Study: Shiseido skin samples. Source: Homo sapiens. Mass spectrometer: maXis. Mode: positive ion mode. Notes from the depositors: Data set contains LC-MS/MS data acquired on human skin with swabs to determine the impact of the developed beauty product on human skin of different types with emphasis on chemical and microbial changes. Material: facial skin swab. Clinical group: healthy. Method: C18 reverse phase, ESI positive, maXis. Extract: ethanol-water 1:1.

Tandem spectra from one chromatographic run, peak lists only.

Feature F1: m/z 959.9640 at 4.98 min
s 25-100%:
411.187, 761.412, 959.960
m 5-25%:
238.949, 253.177, 507.817, 787.623, 848.661, 901.162, 949.985

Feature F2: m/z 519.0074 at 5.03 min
s 25-100%:
89.060, 103.078, 177.111, 191.128, 297.181, 498.495, 507.292, 507.495, 517.275, 517.310

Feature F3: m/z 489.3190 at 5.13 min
s 25-100%:
103.075, 117.090, 133.084, 147.102, 161.117, 254.251, 333.169, 363.210, 381.844, 428.489

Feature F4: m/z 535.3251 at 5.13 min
s 25-100%:
535.328
m 5-25%:
147.116, 275.170, 359.866, 389.850, 429.839, 450.272, 451.889, 497.512, 533.366

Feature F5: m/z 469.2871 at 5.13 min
s 25-100%:
89.060, 466.791, 469.285
m 5-25%:
219.159, 277.099, 342.213, 414.494, 419.215, 434.870, 467.268

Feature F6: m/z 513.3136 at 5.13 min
s 25-100%:
117.087, 476.875, 513.309
m 5-25%:
87.044, 103.076, 157.114, 275.898, 447.772, 498.988, 508.516

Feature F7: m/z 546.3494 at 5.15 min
s 25-100%:
103.078, 135.124, 147.105, 296.932, 321.187, 375.199, 399.848, 498.499, 501.488, 526.994

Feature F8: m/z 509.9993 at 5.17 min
s 25-100%:
177.110, 193.148, 239.147, 312.966, 447.265, 462.294, 498.494, 498.998, 500.438, 507.495

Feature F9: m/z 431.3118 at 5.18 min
s 25-100%:
119.085, 281.144, 415.209, 431.316
m 5-25%:
191.126, 254.249, 277.098, 339.141, 347.197, 372.891

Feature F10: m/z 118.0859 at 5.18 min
s 25-100%:
118.085
m 5-25%:
82.013

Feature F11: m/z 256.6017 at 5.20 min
s 25-100%:
107.086, 110.977, 135.079, 135.132, 169.052, 177.008, 178.055, 236.091, 245.097, 254.091

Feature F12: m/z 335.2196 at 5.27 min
s 25-100%:
335.220
m 5-25%:
290.017, 333.169
w 0-5%:
159.131, 258.901, 314.067, 314.894, 333.245

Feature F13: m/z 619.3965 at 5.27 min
s 25-100%:
103.075, 117.090, 133.087, 161.118
m 5-25%:
89.060, 104.078, 129.090, 147.100, 239.141, 586.358

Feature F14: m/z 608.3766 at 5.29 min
s 25-100%:
608.375
m 5-25%:
103.077, 117.091, 133.084, 327.192, 605.372, 605.865, 605.900, 606.379, 606.410

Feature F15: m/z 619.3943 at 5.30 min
s 25-100%:
103.075, 117.090, 133.086, 145.086, 177.115, 178.126, 179.134, 187.136, 205.145, 616.354

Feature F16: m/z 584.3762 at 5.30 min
s 25-100%:
87.083, 103.077, 131.106, 133.086, 147.106, 177.114, 341.214, 549.328, 581.567, 584.375

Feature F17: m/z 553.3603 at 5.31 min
s 25-100%:
103.076, 117.090, 133.088, 147.102, 177.121, 191.138, 220.169, 224.128, 264.190, 533.330

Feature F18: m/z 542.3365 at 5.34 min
s 25-100%:
542.336
m 5-25%:
89.061, 103.077, 131.105, 133.090, 147.104, 161.116, 177.110, 253.158, 285.212

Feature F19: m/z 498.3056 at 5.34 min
s 25-100%:
498.313
m 5-25%:
85.068, 103.076, 117.089, 133.083, 147.102, 209.053, 246.873, 459.836, 496.298

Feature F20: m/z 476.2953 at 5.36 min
s 25-100%:
117.091, 473.289, 473.796, 476.293
m 5-25%:
146.950, 161.115, 223.037, 287.138, 393.186, 421.990

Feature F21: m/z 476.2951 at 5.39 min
s 25-100%:
103.076, 117.091, 476.292
m 5-25%:
131.105, 134.088, 147.098, 175.079, 187.109, 305.067, 370.876

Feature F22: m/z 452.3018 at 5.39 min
s 25-100%:
117.094, 201.129, 216.128, 223.143, 267.171, 319.151, 330.153, 337.102, 350.058, 379.933

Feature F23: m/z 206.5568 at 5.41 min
s 25-100%:
105.033, 161.991
m 5-25%:
104.948, 160.992, 166.094, 179.010, 186.046, 188.030, 195.049, 197.008

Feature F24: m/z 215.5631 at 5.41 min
s 25-100%:
105.033, 207.057
m 5-25%:
197.082

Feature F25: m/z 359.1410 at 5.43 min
s 25-100%:
190.954, 341.135, 359.143
m 5-25%:
105.034, 132.101, 154.931, 172.941, 305.105, 323.122, 342.136

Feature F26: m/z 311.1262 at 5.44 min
s 25-100%:
311.126
m 5-25%:
144.935, 162.999, 189.161, 227.066, 253.013, 268.256, 290.906, 301.908, 309.167

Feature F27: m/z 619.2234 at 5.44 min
s 25-100%:
177.111, 278.878, 311.121, 323.225, 341.131, 360.865, 371.082, 469.036, 477.988, 616.401

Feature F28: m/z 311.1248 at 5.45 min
s 25-100%:
311.127
m 5-25%:
95.050, 197.063, 222.185, 287.934, 293.184, 294.158, 295.218, 298.160, 306.922

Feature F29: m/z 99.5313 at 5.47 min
s 25-100%:
88.025, 97.008, 97.027

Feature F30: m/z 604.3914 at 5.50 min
s 25-100%:
89.059, 103.075, 117.092, 131.107, 133.085, 173.118, 191.129, 239.139, 268.154, 593.357

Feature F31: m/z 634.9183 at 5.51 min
s 25-100%:
89.058, 103.075, 117.093, 124.081, 147.104, 244.084, 406.129, 420.131, 513.883, 633.347

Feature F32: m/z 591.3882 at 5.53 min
s 25-100%:
89.059, 103.073, 117.093, 133.086, 147.102, 161.115, 177.107, 221.143, 282.174, 313.890

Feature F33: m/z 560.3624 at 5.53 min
s 25-100%:
89.060, 103.076, 117.089, 131.111, 133.087, 147.098, 161.118, 176.133, 219.162, 267.178

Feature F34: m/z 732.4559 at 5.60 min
s 25-100%:
732.461
m 5-25%:
177.111, 457.907, 531.268, 606.255, 613.324, 692.822, 729.962, 729.996, 730.483

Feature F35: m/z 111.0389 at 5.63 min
s 25-100%:
74.929, 79.002, 79.017, 82.024, 88.022, 89.003, 90.008, 97.031, 100.016
m 5-25%:
109.117

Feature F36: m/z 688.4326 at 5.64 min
s 25-100%:
688.426
m 5-25%:
111.120, 147.102, 158.095, 298.194, 615.946, 619.869, 685.926, 685.963, 686.447

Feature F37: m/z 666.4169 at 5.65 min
s 25-100%:
663.940, 664.435, 666.423
m 5-25%:
103.073, 117.095, 147.096, 177.114, 223.154, 289.682, 558.055

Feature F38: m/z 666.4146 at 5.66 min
s 25-100%:
666.415
m 5-25%:
117.096, 133.088, 161.120, 201.047, 371.228, 434.990, 471.333, 476.080, 663.933

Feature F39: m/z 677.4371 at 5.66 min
s 25-100%:
103.076, 117.091, 131.105, 147.100, 162.124, 179.100, 224.130, 248.158, 421.241
m 5-25%:
527.340

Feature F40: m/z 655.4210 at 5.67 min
s 25-100%:
103.077, 117.092, 131.068, 133.085, 177.110, 205.144, 457.043, 497.805, 516.453, 653.729

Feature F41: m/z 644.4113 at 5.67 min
s 25-100%:
103.074, 644.404
m 5-25%:
117.095, 341.223, 459.437, 513.592, 555.278, 618.381, 641.405, 641.897

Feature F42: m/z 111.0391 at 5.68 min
s 25-100%:
79.022, 88.022, 91.027, 97.027, 100.033, 109.038
m 5-25%:
99.920, 105.009

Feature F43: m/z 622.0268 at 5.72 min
s 25-100%:
103.083, 540.004, 619.911, 622.036
m 5-25%:
161.128, 477.987, 487.203, 541.335, 572.319, 620.403

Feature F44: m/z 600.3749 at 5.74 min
s 25-100%:
103.076, 600.373
m 5-25%:
109.066, 133.091, 161.118, 173.121, 209.129, 216.142, 412.677, 453.307

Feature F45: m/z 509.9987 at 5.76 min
s 25-100%:
147.106, 191.139, 221.115, 404.057, 442.488, 471.787, 498.499, 498.991, 507.506, 510.000

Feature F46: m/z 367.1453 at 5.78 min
s 25-100%:
287.192, 367.148
m 5-25%:
241.155, 243.161, 288.192, 305.205, 323.214, 349.134, 351.253, 365.277

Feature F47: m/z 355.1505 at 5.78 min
s 25-100%:
355.155
m 5-25%:
142.939, 232.217, 275.205, 300.118, 304.188, 321.210, 331.200, 335.259, 339.892

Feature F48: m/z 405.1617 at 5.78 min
s 25-100%:
222.968, 261.180, 263.140, 301.156, 303.162, 367.146, 367.234, 378.181, 383.117, 385.168

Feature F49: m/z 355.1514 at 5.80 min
s 25-100%:
355.152
w 0-5%:
160.952, 190.954, 219.019, 247.084, 252.869, 283.224, 286.854, 308.112, 353.159

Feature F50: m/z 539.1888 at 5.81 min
s 25-100%:
161.120, 267.203, 381.187, 395.477, 438.718, 516.495, 539.195
m 5-25%:
99.115, 413.269, 456.136

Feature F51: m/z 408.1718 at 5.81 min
s 25-100%:
172.125, 287.186, 302.159, 303.192, 349.138, 367.149, 385.155
m 5-25%:
301.163, 303.165, 405.909

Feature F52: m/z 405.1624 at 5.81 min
s 25-100%:
226.153, 261.178, 287.194, 303.165, 310.110, 335.099, 367.150, 369.149, 385.151, 405.157

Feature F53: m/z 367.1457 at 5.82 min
s 25-100%:
243.162, 261.171, 287.190, 305.200, 367.144
m 5-25%:
223.139, 261.203, 269.188, 307.203, 349.143

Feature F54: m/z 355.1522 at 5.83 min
s 25-100%:
355.151
m 5-25%:
200.240, 254.869, 263.079, 297.204, 297.873, 312.913, 320.001, 321.235, 328.919

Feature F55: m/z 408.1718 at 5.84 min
s 25-100%:
257.148, 287.187, 303.170, 305.201, 367.147, 376.870, 385.161, 406.168, 406.225, 406.281

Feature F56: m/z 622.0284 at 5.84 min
s 25-100%:
103.074, 123.044, 175.095, 398.862, 622.027
m 5-25%:
164.031, 288.906, 321.195, 428.831, 562.272

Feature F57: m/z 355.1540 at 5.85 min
s 25-100%:
161.130, 227.228, 276.933, 282.283, 299.894, 318.226, 328.057, 348.205, 353.189, 353.292

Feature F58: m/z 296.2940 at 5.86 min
s 25-100%:
89.058, 217.073, 296.293
m 5-25%:
125.133, 143.105, 149.133, 237.179, 279.918, 283.264, 293.086

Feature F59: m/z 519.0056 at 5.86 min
s 25-100%:
168.976, 320.925, 334.361, 347.185, 385.065, 395.484, 438.353, 498.489, 507.499, 517.334

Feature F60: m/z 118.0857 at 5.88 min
s 25-100%:
118.087, 118.107
m 5-25%:
117.928, 118.032, 118.126

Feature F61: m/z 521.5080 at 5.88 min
s 25-100%:
498.488, 507.502
m 5-25%:
282.962, 308.909, 309.144, 321.934, 374.197, 413.846, 454.990, 509.992

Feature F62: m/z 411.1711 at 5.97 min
s 25-100%:
331.218, 411.172
m 5-25%:
241.145, 243.161, 269.183, 287.191, 305.197, 332.217, 349.223, 393.159

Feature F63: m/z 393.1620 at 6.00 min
s 25-100%:
225.160, 259.158, 261.176, 287.182, 289.221, 297.237, 332.222, 351.183, 377.199
m 5-25%:
109.065

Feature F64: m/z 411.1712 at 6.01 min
s 25-100%:
331.215, 393.166, 411.171
m 5-25%:
243.161, 261.172, 279.182, 287.191, 313.202, 332.220, 394.162

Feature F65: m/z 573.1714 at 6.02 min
s 25-100%:
573.172
m 5-25%:
103.077, 107.072, 133.084, 195.122, 309.282, 466.740, 467.829, 489.229, 571.389

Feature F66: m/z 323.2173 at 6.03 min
s 25-100%:
239.938, 323.220
m 5-25%:
185.151, 321.222
w 0-5%:
249.253

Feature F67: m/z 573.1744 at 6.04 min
s 25-100%:
133.085, 166.091, 177.117, 189.049, 196.087, 242.154, 333.211, 351.249, 449.325, 469.988

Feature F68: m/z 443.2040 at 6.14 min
s 25-100%:
363.311, 443.205
m 5-25%:
195.125, 419.178
w 0-5%:
118.096, 222.976, 364.318, 387.845, 437.188, 438.192

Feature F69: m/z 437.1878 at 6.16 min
s 25-100%:
419.178, 437.189
m 5-25%:
131.071, 279.188, 294.903, 312.875, 365.142, 392.266, 420.175, 421.195

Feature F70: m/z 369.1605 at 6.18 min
s 25-100%:
190.951, 369.161
m 5-25%:
125.102, 136.925, 154.931, 310.855, 333.135, 337.672, 351.149, 367.266

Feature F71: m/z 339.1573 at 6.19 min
s 25-100%:
296.295, 339.153
m 5-25%:
131.101, 144.936, 174.141, 288.937, 311.114, 332.902, 337.064, 337.313

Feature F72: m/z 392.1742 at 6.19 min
s 25-100%:
154.932, 196.977, 201.040, 208.961, 326.855, 369.161, 373.159, 387.172, 390.224
m 5-25%:
192.965

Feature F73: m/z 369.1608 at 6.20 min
s 25-100%:
369.160
m 5-25%:
95.087, 117.090, 154.942, 190.953, 235.115, 269.172, 280.928, 333.147, 367.210

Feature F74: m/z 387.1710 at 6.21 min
s 25-100%:
369.165, 370.163, 387.171
m 5-25%:
136.920, 190.956, 208.963, 279.909, 349.144, 351.149, 371.157

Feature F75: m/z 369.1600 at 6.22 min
s 25-100%:
369.161
m 5-25%:
133.101, 171.151, 190.952, 217.123, 255.867, 259.849, 266.160, 344.362, 367.286

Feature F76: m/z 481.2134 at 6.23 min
s 25-100%:
481.215
m 5-25%:
233.077, 243.170, 262.181, 282.886, 332.289, 387.229, 401.262, 405.863, 419.263

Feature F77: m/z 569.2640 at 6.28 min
s 25-100%:
489.314, 569.269
m 5-25%:
189.045, 233.070, 259.084, 277.097, 287.193, 445.277, 490.311
w 0-5%:
357.229

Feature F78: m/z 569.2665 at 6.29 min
s 25-100%:
569.266
m 5-25%:
445.285, 489.309
w 0-5%:
227.200, 233.069, 251.081, 269.177, 287.186, 419.266, 490.305

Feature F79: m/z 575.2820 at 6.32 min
s 25-100%:
575.286
m 5-25%:
455.330, 495.397
w 0-5%:
216.061, 265.117, 327.198, 410.377, 428.836, 456.340, 573.353

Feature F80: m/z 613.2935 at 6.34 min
s 25-100%:
613.295
m 5-25%:
233.069, 251.081, 489.310, 533.341, 534.342
w 0-5%:
225.158, 277.093, 331.212, 375.238

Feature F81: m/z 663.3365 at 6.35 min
s 25-100%:
663.337
m 5-25%:
543.389
w 0-5%:
87.045, 195.146, 209.188, 327.197, 544.387, 559.376, 561.396, 588.416

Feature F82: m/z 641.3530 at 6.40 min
s 25-100%:
139.054, 339.230, 561.396, 562.401, 563.394
m 5-25%:
375.880, 481.283, 488.817, 595.352, 625.754

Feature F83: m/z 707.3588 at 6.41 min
s 25-100%:
707.361
m 5-25%:
587.418
w 0-5%:
227.203, 233.067, 327.202, 337.244, 365.861, 373.210, 588.419, 627.462

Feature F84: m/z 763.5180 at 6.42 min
s 25-100%:
763.518
w 0-5%:
119.082, 140.065, 190.118, 419.247, 590.759, 659.666, 668.512, 728.362, 760.564

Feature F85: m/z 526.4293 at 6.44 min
s 25-100%:
203.165, 275.223, 509.403, 510.407, 526.435
m 5-25%:
131.108, 145.119, 275.887, 347.280, 419.347

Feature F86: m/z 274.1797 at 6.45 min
s 25-100%:
274.181
m 5-25%:
137.053, 161.135, 169.049, 183.056, 187.904, 201.113, 238.158, 242.131
w 0-5%:
235.077

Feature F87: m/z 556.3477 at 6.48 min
s 25-100%:
556.348
m 5-25%:
133.085, 183.172, 227.201, 545.359, 553.339, 553.855
w 0-5%:
213.222, 553.399, 554.346

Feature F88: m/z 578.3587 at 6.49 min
s 25-100%:
227.202
m 5-25%:
147.103, 163.074, 177.117, 228.199, 283.159, 578.362
w 0-5%:
152.062, 300.863, 576.410

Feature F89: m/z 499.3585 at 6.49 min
s 25-100%:
133.089, 177.114, 201.101, 213.225, 218.942, 221.137, 418.945, 497.290, 497.321, 499.355

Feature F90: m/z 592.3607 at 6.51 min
s 25-100%:
227.201, 592.360
m 5-25%:
99.044, 103.079, 426.197, 440.754, 495.806, 516.994, 589.387, 590.390

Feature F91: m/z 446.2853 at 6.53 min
s 25-100%:
446.285
m 5-25%:
89.060, 133.085, 144.080, 166.089, 177.116, 262.132, 281.928, 386.177, 443.776

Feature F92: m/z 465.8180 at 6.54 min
s 25-100%:
169.194, 232.125, 254.139, 283.173, 333.183, 333.213, 377.214, 390.092, 428.093, 444.790

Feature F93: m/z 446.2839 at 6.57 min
s 25-100%:
227.194, 233.075, 381.686, 391.162, 426.012, 435.749, 437.319, 437.985, 443.345, 446.284

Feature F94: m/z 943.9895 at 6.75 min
s 25-100%:
943.988
m 5-25%:
135.115, 309.273, 351.254, 352.206, 658.594, 765.650, 798.396, 940.210, 941.608

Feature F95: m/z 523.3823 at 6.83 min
s 25-100%:
227.200
m 5-25%:
103.075, 131.068, 217.179, 228.203, 269.244, 281.248, 507.492
w 0-5%:
284.181, 360.219

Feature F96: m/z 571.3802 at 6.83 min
s 25-100%:
571.383
w 0-5%:
240.110, 359.283, 401.656, 402.695, 404.667, 415.453, 432.722, 471.237, 569.346

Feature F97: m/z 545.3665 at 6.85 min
s 25-100%:
545.363
w 0-5%:
139.110, 269.266, 379.274, 419.219, 422.316, 445.446, 509.511, 543.358, 543.380

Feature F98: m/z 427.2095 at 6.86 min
s 25-100%:
427.208
m 5-25%:
142.940, 235.068, 374.170
w 0-5%:
197.081, 236.154, 272.127, 300.886, 364.269, 393.193

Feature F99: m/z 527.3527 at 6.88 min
s 25-100%:
327.204, 527.357
m 5-25%:
133.083, 151.095, 177.114, 509.398
w 0-5%:
257.243, 328.206, 407.339, 509.323

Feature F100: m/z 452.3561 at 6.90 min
s 25-100%:
227.201, 452.360
m 5-25%:
228.203
w 0-5%:
147.106, 147.120, 229.205, 280.923, 312.129, 435.333
